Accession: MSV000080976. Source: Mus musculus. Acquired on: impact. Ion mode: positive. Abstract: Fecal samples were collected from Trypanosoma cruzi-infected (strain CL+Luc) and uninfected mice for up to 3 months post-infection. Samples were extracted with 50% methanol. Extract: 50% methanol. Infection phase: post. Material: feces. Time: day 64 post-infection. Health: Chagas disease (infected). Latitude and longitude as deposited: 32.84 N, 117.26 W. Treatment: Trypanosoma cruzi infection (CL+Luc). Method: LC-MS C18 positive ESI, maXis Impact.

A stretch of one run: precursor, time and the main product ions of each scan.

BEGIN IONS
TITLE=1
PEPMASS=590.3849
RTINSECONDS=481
109.1074 4
117.0969 5
131.0755 13
189.1186 5
277.2247 3
389.2607 4
403.2347 3
554.3719 41
554.8752 28
555.3826 17
555.8761 4
563.3743 3
590.3853 100
END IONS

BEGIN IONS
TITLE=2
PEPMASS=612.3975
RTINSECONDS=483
87.0516 2
99.0855 1
101.1029 1
117.0608 1
117.0973 3
131.0753 1
175.1387 4
233.1794 1
313.1972 1
389.2120 2
389.2575 1
447.2614 2
448.2669 1
505.3009 2
506.3093 1
563.3420 2
576.3884 1
583.3962 5
583.8976 3
584.3915 1
584.8995 1
612.3983 100
END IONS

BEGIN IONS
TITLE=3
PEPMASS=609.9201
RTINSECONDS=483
99.0869 19
115.0798 21
117.0613 20
117.0973 48
131.0754 22
175.1374 61
186.1277 21
233.1820 20
279.2345 25
331.2082 27
389.2142 22
389.2528 27
447.2631 49
505.3021 41
563.3420 29
583.3955 53
583.9001 100
606.4124 21
606.7231 42
606.8936 20
607.0574 35
607.4062 31
END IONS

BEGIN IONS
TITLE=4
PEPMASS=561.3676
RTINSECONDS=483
117.0960 12
175.1389 7
313.2000 10
371.2371 9
389.2523 6
426.7573 5
447.2928 6
481.2645 6
505.3372 6
525.3530 48
525.8559 31
559.3839 85
561.3649 100
END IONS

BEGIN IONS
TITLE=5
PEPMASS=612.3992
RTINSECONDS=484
99.0886 1
117.0612 2
117.0963 3
131.0775 1
157.1099 1
175.1015 1
175.1363 2
255.1650 1
313.2030 1
331.1739 1
389.2197 2
389.2497 2
447.2571 2
447.2899 1
505.2980 2
545.3729 1
563.3394 2
583.3953 5
583.8997 4
584.4026 2
610.3931 1
612.3986 100
END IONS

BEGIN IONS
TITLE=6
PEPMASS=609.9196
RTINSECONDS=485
99.0863 55
108.0930 44
117.0605 63
117.0977 88
157.1246 35
175.1385 100
186.1282 40
313.2027 50
331.1804 34
331.2152 37
389.2159 56
389.2538 51
390.2167 38
447.2636 50
505.3023 39
563.3326 31
583.3940 83
583.8996 94
584.3925 37
606.4059 61
606.9123 49
607.3959 37
END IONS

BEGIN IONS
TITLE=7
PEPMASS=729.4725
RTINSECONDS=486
87.0512 2
99.0886 1
103.0446 3
117.0968 10
131.0754 2
157.1091 3
175.1396 6
186.1298 3
233.1780 2
313.1985 3
331.2148 2
333.1589 2
389.2550 1
391.1950 3
447.2932 2
449.2391 3
507.2836 3
565.3208 3
623.3577 2
681.4129 2
682.4097 2
729.4719 100
END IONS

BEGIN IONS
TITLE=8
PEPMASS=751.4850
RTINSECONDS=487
87.0508 2
103.0449 3
117.0983 6
133.0917 2
157.1096 4
175.1368 6
186.1279 3
233.1797 3
319.1328 2
331.2114 2
377.1778 2
389.2534 2
435.2200 2
447.2977 2
493.2668 2
551.3071 2
610.3524 2
667.3876 2
725.4292 2
726.4272 1
749.4913 2
751.4852 100
END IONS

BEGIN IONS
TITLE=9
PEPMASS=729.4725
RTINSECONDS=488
99.0882 2
103.0455 1
117.0966 6
131.0763 1
157.1074 2
157.1259 2
158.0803 2
175.1357 5
186.1302 2
233.1811 4
291.2185 2
313.1966 1
389.2533 4
391.1969 3
447.3006 2
449.2390 2
505.3354 2
565.3218 3
623.3502 2
681.4041 3
700.4599 1
729.4711 100
END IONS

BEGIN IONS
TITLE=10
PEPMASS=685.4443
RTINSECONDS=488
99.0867 1
103.0465 2
108.0940 1
115.0812 2
117.0972 5
131.0758 2
157.1282 2
175.1370 3
186.1301 2
205.1110 1
215.1494 1
233.1792 3
361.1844 2
389.2484 1
419.2276 3
447.2945 1
535.3085 1
593.3447 1
649.4398 1
649.9457 1
651.3868 2
685.4456 100
END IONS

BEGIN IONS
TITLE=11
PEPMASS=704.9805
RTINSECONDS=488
87.0521 24
99.0871 29
103.0468 37
115.0805 17
117.0978 100
131.0767 19
157.1246 22
175.1364 58
233.1786 59
313.2027 22
389.2543 30
447.2932 25
448.2950 19
463.2535 18
505.3432 27
521.2927 26
579.3483 30
637.3787 26
678.4546 21
695.4182 24
701.4694 51
701.9582 26
END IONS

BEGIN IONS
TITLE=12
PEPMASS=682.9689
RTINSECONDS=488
87.0515 30
99.0857 23
103.0460 40
115.0818 27
117.0975 97
147.0720 21
157.1077 48
157.1282 21
175.1394 100
186.1295 42
205.1112 22
233.1799 41
361.1883 43
389.2514 25
419.2292 30
447.2994 27
477.2644 27
535.3112 34
593.3491 22
649.4212 23
651.3932 28
679.4489 49
END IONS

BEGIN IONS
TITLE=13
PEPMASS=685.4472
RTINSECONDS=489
87.0522 1
99.0869 1
103.0441 1
117.0966 4
147.0739 1
157.1101 2
175.1393 4
186.1292 1
233.1809 2
313.2008 1
361.1887 1
389.2549 2
419.2304 2
429.2834 1
447.2935 2
477.2697 1
505.3368 1
535.3133 1
536.3140 1
593.3547 2
651.3964 1
685.4459 100
END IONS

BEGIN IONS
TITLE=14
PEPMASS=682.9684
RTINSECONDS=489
99.0881 21
103.0454 37
117.0971 100
147.0708 29
157.1107 19
157.1243 21
175.1380 57
186.1245 19
205.1096 24
233.1793 43
313.2032 20
331.2136 17
389.2518 27
419.2318 30
447.2946 23
477.2697 29
535.3116 27
593.3494 33
651.3923 37
656.4515 33
656.9434 25
679.4611 48
END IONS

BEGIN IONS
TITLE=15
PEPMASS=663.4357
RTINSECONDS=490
115.0816 1
117.0976 5
157.1094 1
161.0864 1
175.1387 4
186.1283 2
233.1774 2
255.1601 1
313.1995 1
331.2155 2
375.2036 2
389.2539 3
433.2401 3
447.2954 2
491.2819 2
549.3230 2
607.3702 2
608.3752 1
634.4271 2
634.9380 1
661.4625 2
663.4319 100
END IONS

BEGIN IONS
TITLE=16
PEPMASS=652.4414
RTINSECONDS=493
103.0444 15
108.0915 9
117.0971 29
157.1306 8
175.1381 22
233.1802 14
317.1629 9
337.2741 100
338.2795 16
339.2800 9
375.2029 13
389.2536 10
433.2438 22
491.2833 21
549.3262 14
550.3289 8
607.3637 19
612.8988 10
619.4034 9
648.9087 11
649.4362 16
650.4443 9
END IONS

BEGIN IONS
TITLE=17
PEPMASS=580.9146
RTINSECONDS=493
99.0863 23
115.0809 21
117.0976 58
131.0739 22
157.1314 30
175.1396 63
186.1326 20
233.1777 33
313.2084 24
331.2117 24
372.2448 19
389.2536 78
403.2286 19
447.2935 100
448.2990 37
505.3329 61
506.3409 28
539.3018 23
563.3761 33
577.3655 20
579.3538 28
579.3962 27
END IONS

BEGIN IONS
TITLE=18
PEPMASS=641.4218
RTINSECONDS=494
87.0526 2
99.0871 1
117.0599 3
117.0972 4
131.0759 1
157.1268 2
175.1385 2
233.1762 1
313.1997 1
331.1794 2
389.2160 1
389.2473 2
447.2556 3
447.2957 1
505.2977 1
563.3368 1
564.3638 1
581.3730 1
612.4125 5
612.9196 3
621.3793 1
641.4182 100
END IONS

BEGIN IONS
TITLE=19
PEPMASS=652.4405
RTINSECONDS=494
87.0518 15
103.0466 13
117.0982 57
157.1198 14
175.1356 20
337.2739 100
338.2811 16
375.1993 17
389.2568 10
433.2443 24
477.3047 11
491.2862 15
549.3203 11
550.3371 10
593.4090 11
607.3718 14
648.9031 22
649.4182 28
649.9032 20
650.0835 11
650.4024 18
650.7516 10
END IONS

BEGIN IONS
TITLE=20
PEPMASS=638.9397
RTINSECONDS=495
99.0872 25
117.0598 33
117.0967 100
157.1085 31
157.1257 33
175.1394 51
186.1289 31
233.1812 30
313.2027 22
331.1841 23
389.2222 40
447.2557 24
447.2969 40
505.2883 26
563.3362 39
563.3732 21
564.3445 20
612.4171 95
612.9164 55
635.4216 32
635.7354 26
636.4116 22
END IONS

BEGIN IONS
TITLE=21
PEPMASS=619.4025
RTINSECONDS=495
99.0856 6
108.0912 6
117.0966 11
131.0783 11
133.0917 6
175.1384 6
233.1791 8
279.2362 5
337.2396 10
403.2297 7
479.2549 5
540.0123 5
583.3934 26
583.8995 24
584.3983 10
584.9056 5
596.7183 5
616.0532 5
617.4256 8
619.4042 100
END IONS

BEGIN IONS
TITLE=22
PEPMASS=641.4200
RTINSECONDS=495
87.0520 1
115.0820 1
117.0609 3
117.0970 3
157.1081 1
157.1280 1
175.1386 2
186.1286 1
233.1790 2
313.2009 1
331.1741 1
331.2110 1
389.2173 2
389.2494 2
447.2669 2
505.3001 1
563.3454 2
612.4191 4
612.9164 2
613.4178 1
621.3807 2
641.4188 100
END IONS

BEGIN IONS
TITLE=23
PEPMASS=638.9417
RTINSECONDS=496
99.0862 22
117.0616 27
117.0967 100
175.1045 16
175.1392 55
233.1814 36
255.1614 22
313.2014 24
331.1762 20
389.2179 42
389.2512 32
447.2592 46
505.3016 40
563.3470 26
612.4176 57
612.9149 57
613.4186 16
621.3861 23
635.4047 27
635.7278 19
635.9352 17
636.0746 19
END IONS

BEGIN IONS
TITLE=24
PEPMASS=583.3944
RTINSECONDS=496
117.0975 6
145.0918 3
175.1395 6
331.2000 5
389.2563 8
429.2885 3
447.2914 5
448.3026 3
505.3383 8
563.3724 4
580.3729 5
581.6929 2
583.3959 100
END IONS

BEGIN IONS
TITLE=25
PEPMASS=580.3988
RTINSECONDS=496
99.0889 22
115.0811 24
117.0966 100
144.0835 26
157.1255 28
175.1393 53
313.2017 27
332.2177 23
389.2546 80
447.2913 66
448.2970 31
505.3339 32
539.3077 35
563.3765 33
577.6829 34
END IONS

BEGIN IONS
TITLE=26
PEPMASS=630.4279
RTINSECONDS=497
87.0538 25
115.0816 31
117.0613 100
117.0980 81
133.0914 25
157.1264 24
175.1381 94
186.1282 26
233.1463 22
297.2828 29
313.2008 32
389.2157 39
447.2606 83
448.2661 23
505.3050 86
506.3081 22
563.3428 52
590.9040 21
621.3874 62
626.8997 38
627.3954 28
627.4564 53
END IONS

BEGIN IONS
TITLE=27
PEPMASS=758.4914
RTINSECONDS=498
87.0514 2
99.0871 2
103.0418 2
117.0978 5
157.1086 3
157.1275 2
158.0823 2
175.1375 5
186.1293 4
233.1813 3
313.2013 2
331.2160 1
389.2520 2
390.2596 2
447.2941 2
449.2341 1
563.3726 1
565.3180 2
623.3625 2
681.4142 3
739.4424 3
758.4930 100
END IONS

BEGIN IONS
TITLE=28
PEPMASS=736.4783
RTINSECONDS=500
99.0863 2
103.0451 2
115.0817 3
117.0972 5
157.1264 3
175.1374 4
176.1396 2
186.1308 3
233.1767 2
313.2032 2
331.2143 2
335.2644 2
389.2550 3
405.2089 3
447.2990 2
463.2545 2
505.3391 2
579.3394 2
637.3780 2
695.4166 4
707.4802 1
736.4794 100
END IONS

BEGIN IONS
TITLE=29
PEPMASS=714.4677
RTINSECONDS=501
99.0875 2
103.0469 2
117.0977 5
157.1087 1
157.1284 1
175.1379 4
186.1294 2
233.1794 2
313.2002 1
361.1874 2
389.2545 2
419.2231 2
447.2950 2
477.2707 2
505.3361 1
535.3053 2
593.3522 2
651.3900 2
685.4646 2
709.4409 2
710.4356 1
714.4666 100
END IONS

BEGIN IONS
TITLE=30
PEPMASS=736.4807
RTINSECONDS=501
99.0864 2
103.0442 2
115.0821 2
117.0967 6
157.1090 3
157.1275 3
165.0883 2
175.1380 3
186.1282 2
233.1797 2
313.2040 2
331.2129 2
389.2532 3
405.2132 3
447.2932 3
463.2548 2
505.3417 2
521.2969 3
579.3379 2
637.3786 3
695.4227 3
736.4794 100
END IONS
